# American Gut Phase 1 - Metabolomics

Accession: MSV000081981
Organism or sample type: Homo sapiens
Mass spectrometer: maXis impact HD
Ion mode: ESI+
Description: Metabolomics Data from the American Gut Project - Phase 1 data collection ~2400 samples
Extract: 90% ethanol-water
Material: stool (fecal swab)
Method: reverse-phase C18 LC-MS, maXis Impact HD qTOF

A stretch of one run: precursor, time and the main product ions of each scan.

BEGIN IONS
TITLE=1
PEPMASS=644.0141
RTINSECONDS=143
644.0070 100
640.9996 42
578.2378 15
316.9324 12
228.9310 11
602.0136 11
641.5107 10
471.1886 8
589.0261 8
567.0814 7
574.9846 7
281.9669 7
291.0256 7
519.6812 7
163.0264 7
407.1705 7
628.1636 7
115.0360 7
177.0516 7
311.0268 7
487.0450 7
523.0811 7
END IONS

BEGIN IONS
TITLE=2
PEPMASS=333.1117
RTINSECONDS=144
333.1142 100
331.1786 10
221.0920 9
126.0782 9
186.1125 8
216.0405 8
214.9984 8
236.1313 8
275.0868 7
311.1205 7
271.0235 7
123.0929 6
271.0502 6
280.8463 6
288.0218 6
296.0707 6
167.0739 5
223.0312 5
243.0797 5
242.1222 5
222.0778 4
271.1021 4
END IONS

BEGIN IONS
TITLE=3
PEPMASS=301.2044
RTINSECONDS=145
283.1741 100
133.0849 24
89.0586 23
284.1790 16
177.1116 11
195.1216 3
239.1452 3
90.0624 1
285.1747 1
END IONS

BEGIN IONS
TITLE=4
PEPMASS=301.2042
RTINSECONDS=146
283.1744 100
133.0844 28
89.0590 27
284.1775 12
177.1112 5
195.1224 5
239.1474 3
90.0626 2
285.1772 2
221.1371 2
178.1147 1
301.2043 1
END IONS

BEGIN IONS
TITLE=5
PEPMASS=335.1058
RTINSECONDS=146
333.1121 100
335.1044 92
189.0469 8
207.0446 7
275.1003 6
145.0144 6
275.1213 6
195.0622 6
160.0340 5
251.0900 5
233.0737 4
300.9722 4
149.0253 4
216.9081 4
159.0280 4
147.0847 4
238.9159 4
85.0629 4
272.1415 4
187.0266 3
203.0806 3
109.0499 3
END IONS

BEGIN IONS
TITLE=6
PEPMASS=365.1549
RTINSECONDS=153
365.1564 100
363.1615 87
149.0206 8
182.0797 8
161.1185 6
189.0497 5
363.2354 5
340.9953 5
191.8835 5
242.1177 5
333.1319 5
199.0874 5
209.1080 5
269.0425 5
275.1362 4
313.8861 4
249.0624 4
251.0735 4
267.0220 4
336.8915 4
218.0684 4
341.0216 4
END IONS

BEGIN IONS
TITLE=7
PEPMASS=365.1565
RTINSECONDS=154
363.1619 100
365.1572 34
305.1550 7
306.1619 2
363.1139 2
233.0713 1
177.9418 1
204.1254 1
END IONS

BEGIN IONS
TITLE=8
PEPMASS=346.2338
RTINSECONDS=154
327.2006 100
133.0843 40
89.0594 36
328.2034 32
177.1108 19
344.2279 8
134.0888 5
329.2050 4
178.1145 4
221.1372 4
239.1481 4
283.1761 4
90.0627 3
330.2091 2
284.1771 1
87.0441 1
135.0902 1
107.0700 1
222.1460 1
END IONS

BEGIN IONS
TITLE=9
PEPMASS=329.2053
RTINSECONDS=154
133.0845 100
327.1995 94
89.0587 83
177.1114 36
283.1737 15
134.0896 10
90.0618 9
221.1383 6
178.1130 5
239.1479 5
131.0692 4
329.2012 3
107.0736 3
195.1175 2
222.1380 2
148.0480 2
284.1824 2
87.0441 2
224.9897 1
326.0641 1
161.1130 1
270.9350 1
END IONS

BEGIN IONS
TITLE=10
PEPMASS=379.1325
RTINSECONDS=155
377.1408 100
379.1352 40
319.1360 8
320.1362 6
251.0782 3
101.8560 3
160.0202 3
273.0507 3
128.0662 3
245.0645 3
218.1511 2
221.0724 2
331.1929 2
317.0939 2
277.0899 2
311.0599 2
208.0518 2
275.1111 2
361.1111 2
207.0537 2
295.1941 2
126.9918 2
END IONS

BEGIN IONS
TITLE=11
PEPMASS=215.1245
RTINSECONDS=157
215.1229 100
138.9875 10
168.0833 7
END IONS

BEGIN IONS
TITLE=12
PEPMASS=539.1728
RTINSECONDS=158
539.1750 100
419.2252 20
169.1035 8
156.0732 6
231.1111 6
171.1718 6
433.7661 6
361.1617 5
249.0740 5
433.2336 5
438.2364 5
444.0488 5
133.0865 5
491.0518 5
165.9729 4
197.1120 4
463.2550 4
497.8527 4
537.2445 4
520.2863 4
266.0560 4
371.2207 4
END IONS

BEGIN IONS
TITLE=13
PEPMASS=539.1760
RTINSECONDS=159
539.1743 100
419.2291 14
366.0921 12
465.1041 11
373.6613 9
178.1119 8
403.1569 8
227.9212 8
306.0071 7
326.1620 7
419.1855 7
474.9380 7
237.0107 7
443.0481 7
504.8663 7
124.9965 7
413.7381 7
312.9822 6
474.0042 6
213.1255 6
489.5141 6
232.0983 6
END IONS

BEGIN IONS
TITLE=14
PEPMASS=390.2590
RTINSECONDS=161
371.2263 100
133.0850 40
89.0588 37
372.2298 22
177.1105 18
388.2550 15
221.1367 4
327.2009 4
373.2334 4
283.1725 3
134.0878 3
178.1145 2
353.2138 2
265.1624 2
90.0629 1
87.0437 1
END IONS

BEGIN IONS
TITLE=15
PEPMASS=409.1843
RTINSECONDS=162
407.1881 100
409.1880 19
349.1830 11
350.1871 2
END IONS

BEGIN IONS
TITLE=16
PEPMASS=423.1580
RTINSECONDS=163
421.1664 100
423.1578 48
363.1604 17
421.1086 4
365.1467 4
315.1257 3
364.1674 3
189.0491 3
221.0671 2
115.0120 2
303.1221 2
265.7805 2
323.7705 2
375.1604 2
420.1236 2
321.1211 2
125.9841 2
406.9622 2
412.3712 2
224.1056 2
346.1554 2
208.0578 2
END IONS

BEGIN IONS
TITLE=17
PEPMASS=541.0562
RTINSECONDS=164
271.0306 100
156.0110 40
272.0332 14
273.0266 10
157.0131 3
158.0098 1
108.0422 1
92.0476 1
271.1075 1
END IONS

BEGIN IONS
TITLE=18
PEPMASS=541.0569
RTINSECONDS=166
271.0309 100
156.0109 36
272.0317 11
273.0293 11
227.1012 4
243.1132 4
157.0149 3
539.0620 3
92.0466 3
270.9150 3
293.0108 3
345.0003 2
389.0433 2
175.0446 2
254.0800 2
158.0089 2
203.1054 2
451.2055 2
304.0586 2
409.2172 2
165.0647 2
196.9755 2
END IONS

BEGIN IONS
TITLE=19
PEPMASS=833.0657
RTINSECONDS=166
293.0136 100
563.0385 22
294.0171 17
295.0114 14
702.4744 8
564.0317 7
610.0342 6
273.0351 6
261.0531 5
609.8762 5
487.2131 5
565.0394 4
257.2162 4
474.4563 4
156.0050 4
671.1673 4
127.0935 4
270.0739 4
82.9440 3
447.1405 3
630.7162 3
719.5361 3
END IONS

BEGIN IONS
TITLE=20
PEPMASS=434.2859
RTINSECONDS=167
415.2533 100
133.0849 39
89.0589 33
432.2791 27
416.2555 22
177.1110 19
221.1370 8
417.2586 5
265.1633 4
371.2240 3
134.0872 3
327.1968 2
309.1835 2
397.2442 2
178.1134 2
434.2816 2
90.0615 2
283.1781 2
87.0440 1
END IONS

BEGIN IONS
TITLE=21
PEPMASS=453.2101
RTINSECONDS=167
453.2090 100
451.2154 54
451.1674 4
201.1390 3
450.9495 3
368.4107 2
382.2415 2
388.3474 2
350.1942 2
407.0938 2
407.1917 2
200.1035 2
311.8280 2
317.1969 2
194.1141 1
391.9631 1
181.0322 1
326.9485 1
184.9628 1
164.0687 1
324.2228 1
449.2239 1
END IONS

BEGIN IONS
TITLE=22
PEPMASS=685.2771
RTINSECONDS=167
415.2524 100
133.0847 21
156.0101 17
618.2996 14
177.1117 13
667.0325 12
625.7932 11
250.0538 9
183.1140 9
270.0038 8
329.9207 8
371.2119 8
372.1282 8
370.0432 7
251.0723 7
417.0304 7
488.1538 7
488.0067 7
644.0950 7
289.9352 6
293.0190 6
377.1428 6
END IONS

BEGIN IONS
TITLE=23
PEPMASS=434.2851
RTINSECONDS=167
415.2527 100
133.0843 43
89.0589 40
432.2808 31
416.2562 22
177.1112 19
417.2557 6
221.1383 5
371.2258 4
134.0872 3
309.1897 2
327.1995 2
90.0641 2
265.1642 2
283.1731 2
432.2344 2
131.0701 2
434.2831 1
87.0446 1
239.1449 1
178.1123 1
END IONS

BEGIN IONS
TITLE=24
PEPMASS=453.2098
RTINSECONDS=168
451.2139 100
453.2104 20
393.2081 12
394.2097 2
451.2727 1
END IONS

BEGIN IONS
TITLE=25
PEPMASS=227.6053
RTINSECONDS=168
205.0914 100
189.0419 91
161.0630 82
207.0489 35
181.0352 33
183.0754 28
112.0501 25
163.0268 24
184.0368 23
174.0663 23
206.0986 22
155.0574 21
137.0094 19
139.0378 19
117.0373 18
143.9636 17
190.0499 17
126.0436 17
139.0533 16
184.0793 15
186.0434 15
145.0181 15
END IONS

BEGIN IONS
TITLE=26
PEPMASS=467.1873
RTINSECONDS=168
467.1876 100
465.1911 94
407.1859 23
233.0690 19
444.1714 12
349.1854 10
164.0296 8
208.1024 8
215.0643 8
465.1201 8
217.0409 8
443.2627 7
463.9257 7
268.0519 7
279.0968 7
332.0540 7
428.4772 7
207.0530 6
189.0426 6
251.0821 6
223.1757 6
249.0643 6
END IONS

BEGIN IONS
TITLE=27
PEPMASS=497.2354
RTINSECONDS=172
497.2369 100
495.2446 38
265.0932 2
427.0389 2
298.1527 2
327.1907 2
418.7570 2
449.1676 2
193.9209 2
117.0870 2
210.8813 2
165.0517 1
237.8744 1
494.5624 1
495.0908 1
303.0970 1
335.8505 1
338.9984 1
410.6682 1
269.1156 1
355.1573 1
100.9712 1
END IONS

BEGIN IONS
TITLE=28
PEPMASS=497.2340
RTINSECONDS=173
497.2344 100
495.2414 44
437.2351 3
439.2393 2
281.0830 2
354.3049 2
419.1905 2
264.0859 2
385.7618 2
241.0471 2
393.0084 2
303.0774 2
261.0489 2
269.0975 2
305.0350 2
449.4170 2
482.2988 2
239.0931 1
288.0639 1
255.2045 1
279.1542 1
306.1993 1
END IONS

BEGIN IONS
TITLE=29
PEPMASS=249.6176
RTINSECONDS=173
227.1015 100
205.0894 70
233.0698 46
161.0638 40
145.0170 33
183.0790 32
189.0404 24
207.0545 23
196.0853 18
152.0564 18
89.0609 17
163.0276 13
178.1234 12
225.0618 12
125.0365 11
183.9905 10
187.0163 10
241.0479 9
140.0595 9
228.1060 8
107.0845 8
209.0766 8
END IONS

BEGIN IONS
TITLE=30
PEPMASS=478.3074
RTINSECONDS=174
459.2802 100
133.0847 50
476.3061 48
89.0591 45
460.2822 27
177.1112 26
461.2874 6
221.1384 6
265.1663 5
134.0886 5
415.2548 5
87.0435 4
416.2628 3
371.2260 3
478.3078 3
131.0677 2
309.1947 2
90.0614 2
283.1789 2
327.2007 2
178.1178 2
91.0762 1
END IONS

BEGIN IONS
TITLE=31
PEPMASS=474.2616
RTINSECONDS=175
459.2792 100
133.0848 59
89.0597 57
177.1105 37
103.0377 31
460.2820 12
191.0919 8
221.1395 8
87.0426 7
175.0973 6
235.1148 6
474.2549 5
265.1625 5
415.2509 4
131.0682 4
309.1949 4
147.0637 3
323.1745 3
341.1838 3
134.0897 2
371.2322 2
455.2521 2
END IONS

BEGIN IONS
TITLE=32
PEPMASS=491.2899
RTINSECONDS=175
473.2593 100
103.0380 81
133.0852 36
437.2362 33
89.0584 28
491.2888 24
474.2641 20
87.0423 20
191.0892 13
177.1085 13
131.0717 11
427.2524 10
147.0674 9
221.1376 9
236.1199 8
235.1189 7
323.1699 5
475.2634 5
239.1514 5
415.2473 5
134.0852 4
133.0619 4
END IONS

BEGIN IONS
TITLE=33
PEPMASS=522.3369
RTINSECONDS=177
503.3053 100
520.3336 96
89.0593 51
133.0847 50
504.3101 27
177.1114 26
221.1382 8
522.3402 6
265.1620 5
505.3160 4
459.2821 3
87.0432 3
134.0884 3
131.0691 3
309.1916 2
353.2143 2
90.0630 2
175.0966 2
283.1705 2
415.2547 2
506.3128 1
117.0889 1
END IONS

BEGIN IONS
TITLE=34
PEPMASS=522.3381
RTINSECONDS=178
503.3060 100
520.3328 96
133.0847 36
89.0591 32
504.3092 24
177.1111 21
221.1377 6
505.3123 6
522.3370 6
265.1637 5
309.1914 3
134.0877 3
415.2556 3
459.2812 2
175.0950 2
353.2175 2
178.1154 2
371.2291 2
90.0622 2
87.0434 2
327.1987 1
506.3127 1
END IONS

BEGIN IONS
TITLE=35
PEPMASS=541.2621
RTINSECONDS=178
541.2615 100
539.2688 35
139.1136 2
290.1187 1
423.9487 1
257.9695 1
455.1679 1
288.0158 1
533.5049 1
306.9994 1
317.0356 1
443.0221 1
351.3065 1
480.5559 1
481.2175 1
538.7640 1
331.1063 1
268.1708 1
270.1407 1
119.0850 1
160.9906 1
211.1054 1
END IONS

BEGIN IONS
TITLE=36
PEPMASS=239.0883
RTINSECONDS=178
239.0868 100
133.0883 15
215.9359 14
215.0432 8
119.0797 8
85.0932 7
147.1163 7
217.0166 7
169.0601 6
195.0199 6
81.0682 6
219.8323 6
205.9256 5
135.0620 5
END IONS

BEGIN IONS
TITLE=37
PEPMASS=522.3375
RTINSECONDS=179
503.3056 100
520.3327 86
133.0851 47
89.0588 39
177.1109 26
504.3114 23
221.1372 7
505.3161 6
522.3334 6
309.1888 3
131.0678 3
459.2769 3
87.0429 3
415.2523 3
265.1656 3
178.1128 3
90.0623 3
397.2445 2
353.2169 2
134.0883 2
371.2295 2
283.1727 2
END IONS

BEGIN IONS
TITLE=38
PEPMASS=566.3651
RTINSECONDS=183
564.3587 100
547.3322 62
133.0848 34
89.0586 33
548.3341 17
177.1110 13
566.3648 6
221.1359 4
549.3334 4
134.0881 3
87.0430 2
309.1890 2
265.1639 2
131.0690 2
175.0939 2
90.0622 2
503.3049 2
415.2522 2
459.2774 2
397.2441 1
178.1152 1
353.2161 1
END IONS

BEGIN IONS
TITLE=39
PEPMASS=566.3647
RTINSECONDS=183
564.3586 100
547.3326 66
133.0846 23
89.0587 20
548.3360 15
177.1110 11
566.3674 5
221.1387 4
549.3392 4
309.1892 4
265.1636 3
503.3045 2
131.0683 2
459.2828 1
178.1158 1
87.0431 1
175.0935 1
134.0872 1
90.0632 1
END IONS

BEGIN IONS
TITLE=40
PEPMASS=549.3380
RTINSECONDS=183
547.3317 100
133.0849 93
89.0589 77
177.1107 53
221.1365 18
265.1644 9
87.0425 9
134.0877 7
503.3052 6
309.1928 6
131.0693 5
549.3371 5
178.1153 5
353.2187 5
327.2003 4
175.0943 4
283.1771 4
222.1393 3
397.2438 3
459.2779 3
415.2568 3
371.2260 3
END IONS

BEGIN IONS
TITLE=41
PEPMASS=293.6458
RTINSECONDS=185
161.0638 100
207.0506 76
218.0962 73
271.1309 72
277.0946 62
205.0871 55
242.0934 55
188.1057 43
227.1026 41
278.0941 40
196.0872 39
227.0455 39
164.0715 37
181.0374 35
276.1658 34
185.0280 32
187.0534 30
217.8730 29
232.2406 28
233.0654 28
248.0123 27
208.0606 26
END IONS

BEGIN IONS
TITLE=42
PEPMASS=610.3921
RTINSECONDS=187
608.3854 100
591.3593 45
89.0591 31
133.0848 29
177.1116 14
592.3614 11
610.3896 5
221.1378 4
87.0430 3
309.1900 3
593.3612 2
175.0937 2
134.0895 2
353.2155 2
265.1645 2
131.0679 1
178.1124 1
547.3312 1
441.2693 1
END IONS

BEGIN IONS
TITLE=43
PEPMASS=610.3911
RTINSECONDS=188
608.3851 100
591.3583 46
89.0591 24
133.0851 22
592.3624 13
177.1107 9
610.3923 7
593.3655 4
221.1368 2
87.0433 2
265.1620 2
131.0688 1
134.0880 1
309.1868 1
547.3300 1
END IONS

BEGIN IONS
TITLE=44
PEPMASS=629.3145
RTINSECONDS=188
629.3159 100
627.3176 65
315.6560 5
492.9452 3
323.1262 3
566.1272 3
539.7468 3
581.1313 3
583.2941 3
162.0515 2
342.1708 2
508.1737 2
621.7368 2
365.1492 2
402.1383 2
316.1563 2
526.1955 2
561.1223 2
181.0858 2
221.1416 2
371.0244 2
517.1108 2
END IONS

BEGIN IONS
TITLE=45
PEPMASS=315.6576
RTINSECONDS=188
315.6565 100
293.1409 45
89.0581 34
196.0831 18
271.1235 16
207.0542 16
166.0897 14
233.0723 13
277.0956 12
218.0982 11
251.0734 11
188.1022 11
177.1054 8
133.0846 8
174.0686 8
163.0296 7
287.1072 7
249.1234 6
309.1929 6
205.0909 6
233.1286 5
240.1028 5
END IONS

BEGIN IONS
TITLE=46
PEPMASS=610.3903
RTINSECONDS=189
608.3842 100
591.3568 46
133.0848 18
89.0588 17
592.3599 13
177.1099 10
610.3899 7
593.3607 5
221.1375 3
265.1617 2
90.0606 1
353.2130 1
87.0431 1
178.1139 1
397.2402 1
309.1846 1
END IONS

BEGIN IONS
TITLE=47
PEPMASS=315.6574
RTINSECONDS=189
315.6565 100
189.0419 40
233.0662 23
277.0984 23
293.1344 22
218.9785 16
271.1324 16
89.0616 15
134.0886 14
203.0571 14
149.1004 14
296.0892 14
122.1065 13
205.0618 13
210.1143 13
173.1282 12
229.0698 12
251.0803 12
232.8502 12
156.0932 12
184.1284 11
293.0980 11
END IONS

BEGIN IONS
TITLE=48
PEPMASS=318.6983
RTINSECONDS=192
133.0853 100
89.0588 98
177.1103 30
102.0668 24
124.0792 23
80.0525 19
146.0930 12
155.0975 8
90.0625 5
221.1287 5
175.0922 5
309.1884 4
199.1288 4
117.0891 4
107.0710 4
135.0914 4
178.1117 3
240.1519 3
179.1224 3
125.0827 3
133.0574 2
142.0897 2
END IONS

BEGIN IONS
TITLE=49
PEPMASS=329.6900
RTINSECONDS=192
89.0582 100
144.0758 94
166.0896 86
133.0843 58
188.1002 45
177.1102 33
122.0630 16
210.1127 15
283.1668 9
232.1286 9
220.1205 7
146.0923 7
173.0703 7
328.1346 7
181.1059 7
221.1357 7
239.1508 7
135.0866 6
167.0995 6
137.0345 6
307.2176 6
131.0717 6
END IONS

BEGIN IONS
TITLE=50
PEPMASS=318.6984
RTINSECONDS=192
89.0589 100
133.0845 98
177.1116 37
80.0536 30
124.0809 27
102.0669 23
155.1019 20
146.0948 13
134.0889 11
221.1396 9
111.0746 9
175.0948 7
265.1624 6
164.1042 6
178.1192 5
168.1083 5
199.1248 5
90.0654 4
317.1961 4
87.0424 3
151.0962 3
194.1146 3
END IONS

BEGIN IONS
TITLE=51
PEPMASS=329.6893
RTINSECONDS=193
89.0591 100
133.0846 85
144.0766 67
188.1031 26
166.0914 22
221.1347 20
177.1133 20
189.1043 13
283.1751 10
225.0828 8
122.0642 8
124.0806 8
84.0461 7
277.0992 7
87.0423 6
120.0780 6
132.0788 6
222.1285 6
309.1879 6
134.0899 6
178.1150 6
232.1331 6
END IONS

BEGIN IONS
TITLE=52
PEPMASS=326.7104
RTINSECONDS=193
89.0584 100
164.0706 95
133.0842 82
182.0811 65
177.1115 37
199.1219 23
102.0715 17
183.0775 15
136.0771 14
135.0951 14
155.0985 13
188.1012 13
318.1956 10
221.1310 9
165.0762 8
217.1097 8
244.0430 8
265.1789 8
126.0850 8
266.1656 8
166.0988 7
251.1617 7
END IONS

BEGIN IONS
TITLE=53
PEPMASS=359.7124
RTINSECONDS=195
89.0592 100
166.0889 82
133.0845 61
188.1024 47
177.1101 39
144.0773 38
351.2015 37
210.1144 30
337.1704 22
233.0712 16
232.1285 15
134.0911 14
351.7124 10
221.1354 10
124.0813 9
340.7067 8
207.0519 8
196.0840 7
122.0614 7
329.1894 7
347.1653 6
153.0830 6
END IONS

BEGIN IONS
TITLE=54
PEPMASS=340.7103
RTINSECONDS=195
89.0588 100
133.0849 70
177.1111 37
155.0978 22
102.0669 16
124.0800 16
80.0526 11
146.0939 11
221.1348 8
168.1063 7
111.0717 6
199.1246 6
87.0424 5
90.0622 3
222.1418 3
164.1035 2
178.1133 2
120.0788 2
131.0707 2
91.0758 2
203.0387 1
247.0613 1
END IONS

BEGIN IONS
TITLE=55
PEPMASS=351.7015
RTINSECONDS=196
89.0582 100
133.0848 63
166.0872 57
144.0770 43
177.1115 41
188.1024 31
90.0632 16
210.1112 7
206.9878 6
199.1280 6
250.1522 6
265.1690 5
111.0962 5
134.0865 5
200.1251 5
283.1725 5
159.0536 4
221.1404 4
162.0878 4
195.1201 4
155.0501 4
124.0810 4
END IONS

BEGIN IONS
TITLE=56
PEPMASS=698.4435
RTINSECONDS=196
696.4377 100
679.4120 28
89.0587 22
133.0851 21
680.4161 12
698.4431 10
177.1128 9
681.4253 3
131.0695 2
175.0948 2
134.0886 2
87.0426 2
265.1635 2
221.1341 1
397.2524 1
679.4911 1
END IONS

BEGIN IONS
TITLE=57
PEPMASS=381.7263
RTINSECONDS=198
89.0593 100
133.0855 91
166.0905 60
188.1029 57
373.2141 51
177.1100 50
210.1178 39
144.0754 33
232.1297 22
221.1384 18
362.2245 15
373.7152 15
254.1416 15
362.7267 11
218.0988 8
207.0525 8
374.2207 8
283.1766 7
199.1232 7
134.0916 6
102.0684 5
277.0957 5
END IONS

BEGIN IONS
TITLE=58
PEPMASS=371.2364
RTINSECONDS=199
89.0592 100
133.0858 77
177.1120 47
155.0977 24
221.1372 17
144.0768 15
102.0678 12
199.1255 12
87.0450 12
166.0887 11
188.1025 10
369.1793 9
124.0796 9
362.7249 6
243.1524 6
131.0708 5
362.2264 4
164.1092 4
122.0642 4
80.0546 4
178.1150 3
341.2129 3
END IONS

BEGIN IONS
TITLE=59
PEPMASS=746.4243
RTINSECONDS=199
746.4230 100
742.4724 5
743.4797 2
89.0596 2
742.5544 2
END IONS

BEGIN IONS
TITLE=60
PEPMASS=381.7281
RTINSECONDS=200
89.0587 100
133.0834 64
210.1143 60
166.0892 55
188.1057 52
362.7278 36
144.0746 35
373.2199 33
103.0371 28
374.2226 27
177.1096 26
178.1173 22
221.1294 22
187.7820 19
359.1285 18
134.0869 17
232.1328 17
299.1143 17
305.1608 17
195.0785 16
233.0685 16
191.1716 15
END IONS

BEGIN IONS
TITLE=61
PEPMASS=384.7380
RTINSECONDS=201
133.0849 100
89.0591 94
177.1105 59
124.0805 31
155.0987 27
102.0669 27
80.0543 20
199.1240 15
146.0940 13
221.1393 12
134.0891 8
87.0423 7
168.1087 7
178.1147 5
90.0640 5
175.0962 5
111.0715 4
265.1640 4
243.1467 3
117.0903 3
131.0677 3
108.0727 3
END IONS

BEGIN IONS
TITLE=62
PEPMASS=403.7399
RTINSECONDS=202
89.0585 100
133.0853 92
395.2265 75
188.1021 53
144.0757 46
177.1119 44
166.0899 43
232.1281 34
384.2370 30
210.1145 27
395.7249 18
155.0973 17
221.1369 17
384.7350 16
254.1444 14
199.1231 10
276.1551 9
243.1515 8
265.1618 7
189.0387 7
392.7521 6
233.0701 6
END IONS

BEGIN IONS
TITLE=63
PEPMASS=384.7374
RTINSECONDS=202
133.0848 100
89.0585 83
177.1115 59
102.0667 35
124.0811 27
155.0983 27
80.0552 17
87.0439 13
221.1379 11
146.0942 11
199.1231 8
131.0686 6
90.0627 6
134.0890 5
164.1029 4
175.0944 4
111.0730 3
85.0277 3
135.0984 3
136.9661 2
168.1046 2
156.1009 2
END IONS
